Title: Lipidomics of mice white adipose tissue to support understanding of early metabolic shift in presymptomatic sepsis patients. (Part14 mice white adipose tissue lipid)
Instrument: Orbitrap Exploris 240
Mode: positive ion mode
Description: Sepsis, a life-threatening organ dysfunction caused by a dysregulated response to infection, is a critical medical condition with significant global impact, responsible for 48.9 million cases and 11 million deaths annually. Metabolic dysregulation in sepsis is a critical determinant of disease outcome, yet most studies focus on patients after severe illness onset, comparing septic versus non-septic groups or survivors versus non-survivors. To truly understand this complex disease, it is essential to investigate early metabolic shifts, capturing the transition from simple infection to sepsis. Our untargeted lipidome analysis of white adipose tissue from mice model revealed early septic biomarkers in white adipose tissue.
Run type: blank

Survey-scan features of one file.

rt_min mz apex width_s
14.54 933.694 5.1e4 5
14.54 801.586 5.0e4 6
14.54 1071.793 4.8e4 9
14.55 777.235 5.8e4 10
14.55 797.581 5.1e4 5
14.57 962.321 2.0e5 3
14.57 949.287 1.1e5 3
14.57 947.286 8.0e4 3
14.57 797.928 6.6e4 13
14.57 786.575 4.9e4 6
14.58 963.323 2.0e5 3
14.58 948.284 9.1e4 3
14.58 762.562 6.2e4 9
14.58 672.491 6.2e4 29
14.58 894.999 5.3e4 19
14.59 760.551 6.6e4 5
14.59 624.630 6.2e4 9
14.59 1101.314 5.1e4 11
14.60 1188.375 1.7e5 4
14.61 731.536 6.8e4 24
14.61 643.151 6.2e4 38
14.63 768.671 7.8e4 19
14.64 773.626 6.9e4 13
14.64 821.604 6.7e4 12
14.64 818.594 6.1e4 13
14.64 824.734 5.6e4 20
14.65 668.655 5.5e4 19
14.65 820.600 5.5e4 14
14.66 719.535 5.2e4 5
14.68 776.572 5.2e4 16
14.69 869.648 5.6e4 17
14.70 638.692 1.3e5 5
14.70 687.508 7.4e4 15
14.70 909.555 5.5e4 30
14.71 565.603 1.0e5 6
14.71 733.548 7.2e4 16
14.71 585.443 5.2e4 19
14.73 673.495 4.8e4 5
14.73 477.302 4.8e4 14
14.75 624.138 6.8e4 8
14.75 1042.769 4.9e4 17
14.75 241.204 4.7e4 7
14.78 910.663 5.4e4 22
14.79 846.292 1.5e5 5
14.79 210.110 6.4e4 44
14.79 985.730 6.2e4 15
14.79 593.443 5.0e4 10
14.80 642.603 1.1e5 7
14.80 663.531 9.0e4 4
14.80 607.567 6.4e4 5
14.81 1279.334 7.9e4 4
14.81 1278.333 6.2e4 3
14.81 818.277 5.5e4 13
14.81 1062.781 5.3e4 25
14.82 812.697 1.2e5 10
14.82 847.620 5.1e4 5
14.83 760.551 5.5e4 13
14.83 719.537 5.2e4 5
14.83 865.527 5.2e4 4
14.84 832.607 6.1e4 19
14.85 908.791 1.6e5 12
14.85 1263.393 1.2e5 3
14.85 913.747 1.1e5 16
14.85 964.854 9.4e4 5
14.85 1024.620 7.6e4 7
14.85 830.610 5.1e4 9
14.86 587.585 1.6e5 4
14.86 786.414 1.6e5 3
14.86 1262.395 9.2e4 3
14.86 701.861 5.9e4 25
14.86 789.573 5.9e4 7
14.86 666.001 5.3e4 39
14.86 635.502 4.7e4 12
14.88 817.943 7.3e4 34
14.88 702.214 5.5e4 40
14.88 797.928 5.4e4 8
14.88 734.528 5.2e4 5
14.89 806.593 7.7e4 4
14.89 702.413 5.4e4 5
14.89 885.715 5.0e4 3
14.90 740.676 1.6e5 7
14.90 705.545 9.4e4 3
14.90 788.578 6.3e4 13
14.90 1025.304 5.9e4 3
14.90 818.596 5.8e4 11
14.90 880.761 5.7e4 5
14.90 609.882 5.1e4 31
14.90 256.300 5.1e4 45
14.90 920.558 5.0e4 41
14.91 1023.303 1.6e5 3
14.91 1022.304 1.3e5 3
14.91 936.824 5.8e4 5
14.92 689.569 1.9e5 7
14.92 878.817 1.7e5 5
14.92 688.521 7.1e4 47
14.92 541.451 6.6e4 9
14.92 477.302 6.2e4 5
14.93 790.586 1.2e5 18
14.93 726.661 1.1e5 7
14.93 413.266 8.5e4 4
14.93 469.296 6.5e4 63
14.93 291.253 4.8e4 22
14.94 774.568 1.7e5 6
14.94 587.366 1.2e5 10
14.94 817.276 1.0e5 12
14.94 769.563 9.7e4 5
14.94 864.526 9.3e4 98
14.94 713.648 7.7e4 7
14.94 363.311 7.6e4 115
14.94 746.045 7.5e4 9
14.94 300.202 6.7e4 90
14.94 287.200 5.7e4 33
14.95 694.521 2.0e5 5
14.95 1034.678 1.8e5 9
14.95 704.516 1.6e5 28
14.95 811.604 1.6e5 9
14.95 926.687 1.5e5 5
14.95 849.519 1.4e5 10
14.95 835.615 1.3e5 6
14.95 513.322 1.2e5 20
14.95 777.573 1.0e5 5
14.95 702.537 1.0e5 22
14.95 876.531 9.1e4 26
14.95 674.504 8.7e4 9
14.95 817.944 8.6e4 18
14.95 201.008 8.5e4 57
14.95 321.264 8.3e4 41
14.96 840.624 1.6e5 9
14.96 686.504 1.5e5 3
14.96 794.083 1.4e5 5
14.96 789.575 1.4e5 7
14.96 628.500 1.4e5 22
14.96 897.667 1.2e5 8
14.96 636.479 1.2e5 18
14.96 784.686 1.0e5 7
14.96 642.479 1.0e5 44
14.96 712.682 9.6e4 7
14.96 453.343 9.0e4 15
14.96 1013.750 7.4e4 9
14.97 203.086 2.1e5 16
14.97 743.633 1.6e5 5
14.97 832.505 1.2e5 21
14.97 833.605 1.1e5 5
14.97 731.535 1.1e5 12
14.97 736.501 1.1e5 4
14.97 571.461 9.7e4 13
14.97 733.705 9.5e4 5
14.97 418.880 8.5e4 24
14.97 733.548 7.7e4 22
14.97 485.388 7.6e4 20
14.97 391.284 7.4e4 15
14.97 875.987 7.4e4 7
14.97 573.359 7.2e4 8
14.97 637.469 7.2e4 7
14.98 798.593 1.4e5 14
14.98 682.180 1.3e5 9
14.98 610.184 1.1e5 33
14.98 688.520 8.7e4 18
14.98 226.159 8.4e4 16
14.98 333.300 7.3e4 160
14.99 740.221 1.6e5 9
14.99 716.521 1.3e5 9
14.99 757.556 1.2e5 5
14.99 837.291 1.1e5 11
14.99 535.334 1.1e5 8
14.99 491.309 9.9e4 26
14.99 701.860 7.5e4 19
14.99 380.337 7.4e4 44
14.99 446.121 6.9e4 6
14.99 500.320 5.4e4 5
15.01 776.572 1.1e5 22
15.01 299.062 1.1e5 25
15.01 301.141 9.1e4 105
15.01 666.001 8.1e4 26
15.02 911.665 8.6e4 11
15.02 309.227 7.6e4 19
15.02 419.316 7.5e4 83
15.02 643.150 7.1e4 10
15.02 638.691 6.9e4 13
15.02 665.460 6.6e4 11
15.02 226.180 5.6e4 11
15.03 261.131 8.9e4 4
15.03 755.222 7.2e4 7
15.03 459.362 7.1e4 12
15.03 573.440 6.0e4 5
15.03 494.441 5.3e4 5
15.03 627.575 5.3e4 3
15.04 784.575 9.1e4 8
15.04 898.667 8.9e4 11
15.04 659.481 7.6e4 26
15.04 281.904 7.1e4 4
15.04 865.527 5.1e4 3
15.05 687.507 1.1e5 24
15.05 797.928 1.1e5 16
15.05 836.621 9.9e4 6
15.05 985.231 8.2e4 11
15.05 652.412 6.7e4 4
15.05 964.852 6.4e4 6
15.06 700.662 7.0e4 6
15.06 749.548 6.9e4 7
15.06 824.733 6.8e4 10
15.06 569.433 6.6e4 8
15.06 673.414 6.5e4 9
15.06 291.253 5.4e4 5
15.06 637.971 5.3e4 5
15.07 780.572 8.3e4 8
15.07 848.628 6.9e4 4
15.07 636.980 6.4e4 11
15.07 953.581 6.4e4 9
15.08 856.635 9.8e4 12
15.08 1337.410 8.4e4 4
15.08 818.277 7.7e4 18
15.08 350.254 7.0e4 53
15.08 652.661 6.9e4 18
15.08 477.302 6.1e4 33
15.08 736.587 5.2e4 5
15.09 796.702 1.1e5 11
15.09 565.855 1.0e5 16
15.09 305.303 8.0e4 32
15.09 379.014 7.2e4 9
15.09 920.558 6.3e4 7
15.09 666.684 5.8e4 7
15.09 656.495 5.7e4 18
15.09 601.375 5.6e4 22
15.09 672.491 5.3e4 5
15.09 466.374 5.2e4 7
15.09 601.471 4.9e4 5
15.09 527.402 4.8e4 8
15.10 920.312 1.8e5 7
15.10 609.381 9.5e4 57
15.10 1040.632 7.5e4 7
15.10 309.227 7.5e4 74
15.10 453.343 6.3e4 55
15.12 791.588 1.1e5 12
15.12 1014.751 6.2e4 11
15.12 357.927 6.2e4 19
15.13 696.686 1.2e5 6
15.13 690.500 1.0e5 30
15.13 615.454 7.7e4 11
15.13 584.358 6.2e4 37
15.13 447.282 5.8e4 10
15.14 628.465 7.0e4 12
15.14 497.424 6.6e4 10
15.14 236.168 6.1e4 89
15.16 984.727 9.1e4 42
15.16 741.679 7.8e4 14
15.16 764.894 6.8e4 7
15.16 617.384 5.9e4 11
15.16 280.890 5.4e4 12
15.17 426.343 1.4e5 171
15.17 743.546 1.1e5 8
15.17 834.613 1.0e5 15
15.17 828.607 1.0e5 7
15.17 835.614 9.3e4 12
15.17 796.581 7.7e4 8
15.17 726.366 7.2e4 7
15.17 909.555 7.0e4 26
15.17 334.915 5.9e4 8
15.17 446.120 5.6e4 6
15.17 821.502 5.4e4 11
15.17 703.215 5.4e4 9
15.17 507.318 5.0e4 7
15.17 585.476 4.9e4 7
15.17 782.687 4.9e4 5
15.18 1096.324 2.3e5 3
15.18 1095.324 1.9e5 3
15.18 779.245 1.3e5 12
15.18 772.566 1.1e5 5
15.18 875.650 9.4e4 9
15.18 847.618 9.3e4 18
15.18 1101.316 8.7e4 5
15.18 357.147 8.3e4 7
15.18 869.645 7.7e4 5
15.18 793.578 5.8e4 7
15.18 865.530 5.2e4 9
15.19 801.588 1.1e5 10
15.19 762.561 9.9e4 7
15.19 837.291 8.5e4 18
15.19 623.803 7.8e4 15
15.19 312.363 7.6e4 140
15.19 436.400 7.5e4 51
15.19 391.284 6.9e4 35
15.19 746.043 6.1e4 6
15.19 551.345 5.9e4 23
15.19 604.455 5.8e4 23
15.19 573.440 5.5e4 6
15.19 1041.634 5.0e4 22
15.20 450.415 7.9e4 63
15.20 631.393 7.1e4 25
15.20 379.014 6.5e4 20
15.20 371.979 5.9e4 15
15.20 798.927 5.4e4 8
15.20 673.414 5.3e4 15
15.20 541.451 5.1e4 14
15.21 643.151 1.1e5 12
15.21 811.603 9.0e4 8
15.21 710.520 8.7e4 13
15.21 681.845 8.4e4 11
15.21 719.533 8.0e4 7
15.21 794.082 6.5e4 7
15.21 745.456 5.1e4 13
15.21 757.556 5.0e4 5
15.21 466.374 4.8e4 6
15.21 251.185 4.7e4 4
15.23 662.497 1.1e5 18
15.23 992.884 9.7e4 8
15.23 894.663 5.9e4 9
15.23 855.971 5.6e4 18
15.23 973.774 5.6e4 10
15.23 218.920 5.2e4 6
15.23 838.750 4.7e4 7
15.24 933.692 7.5e4 7
15.24 1024.620 6.8e4 55
15.24 702.214 5.4e4 5
15.24 898.670 5.3e4 11
15.24 559.425 4.9e4 13
15.25 936.823 1.5e5 10
15.25 941.778 1.1e5 11
15.25 757.890 9.1e4 7
15.25 717.441 8.2e4 77
15.25 734.528 6.9e4 5
15.25 777.577 6.8e4 11
15.25 1068.648 5.5e4 16
15.25 611.185 5.2e4 36
15.25 717.520 4.8e4 4
15.26 251.047 7.3e4 82
15.26 497.424 6.9e4 45
15.26 964.853 6.7e4 10
15.26 820.602 5.6e4 8
15.26 601.472 5.1e4 14
15.27 782.581 7.5e4 27
15.27 991.733 7.5e4 14
15.27 913.747 6.1e4 11
15.27 1072.294 5.9e4 40
15.27 731.036 5.7e4 7
15.27 914.348 5.4e4 13
15.27 485.388 5.3e4 21
15.28 743.545 8.3e4 5
15.28 735.539 6.8e4 7
15.28 257.197 5.4e4 30
15.28 848.628 5.3e4 9
15.28 373.099 4.9e4 26
15.28 946.691 4.8e4 5
15.29 869.649 9.4e4 3
15.29 779.578 7.9e4 11
15.29 593.442 7.7e4 13
15.29 908.791 7.5e4 12
15.29 666.681 7.1e4 14
15.29 1412.430 6.3e4 3
15.29 780.572 6.0e4 14
15.29 740.885 5.9e4 10
15.30 830.420 1.9e5 3
15.30 977.726 9.9e4 9
15.30 821.602 5.7e4 9
15.30 953.582 5.4e4 42
15.30 864.636 4.8e4 6
15.30 775.567 4.7e4 7
15.31 972.772 8.8e4 11
15.31 529.414 5.4e4 10
15.31 767.396 5.0e4 4
15.32 817.942 5.4e4 12
15.32 993.700 5.3e4 7
15.34 717.601 1.9e5 10
15.34 733.578 7.5e4 8
15.34 760.551 7.1e4 7
15.35 768.708 1.5e5 15
15.35 741.681 6.8e4 3
15.35 569.433 6.3e4 38
15.35 710.702 5.7e4 7
15.36 754.692 6.3e4 14
15.36 856.638 6.3e4 12
15.37 740.713 7.7e4 13
15.37 767.563 7.6e4 16
15.37 803.589 5.7e4 7
15.37 837.622 5.0e4 7
15.37 783.574 4.9e4 7
15.37 734.528 4.8e4 22
15.38 994.331 1.3e5 6
15.38 801.587 5.7e4 7
15.39 995.331 1.3e5 7
15.40 833.607 5.7e4 15
15.40 749.548 5.6e4 9
15.40 291.253 4.7e4 10
15.41 842.708 8.4e4 12
15.41 541.450 4.9e4 13
15.41 875.318 4.7e4 5
15.42 836.621 7.5e4 18
15.42 786.576 6.8e4 19
15.42 753.556 6.7e4 11
15.42 815.596 6.5e4 9
15.42 702.214 5.8e4 20
15.42 499.816 5.2e4 18
15.42 242.925 5.0e4 38
15.44 1169.343 2.2e5 3
15.44 788.578 1.3e5 4
15.44 865.634 6.7e4 5
15.44 346.881 4.8e4 7
15.45 770.564 5.6e4 7
15.45 1062.781 4.8e4 21
15.46 732.447 5.4e4 16
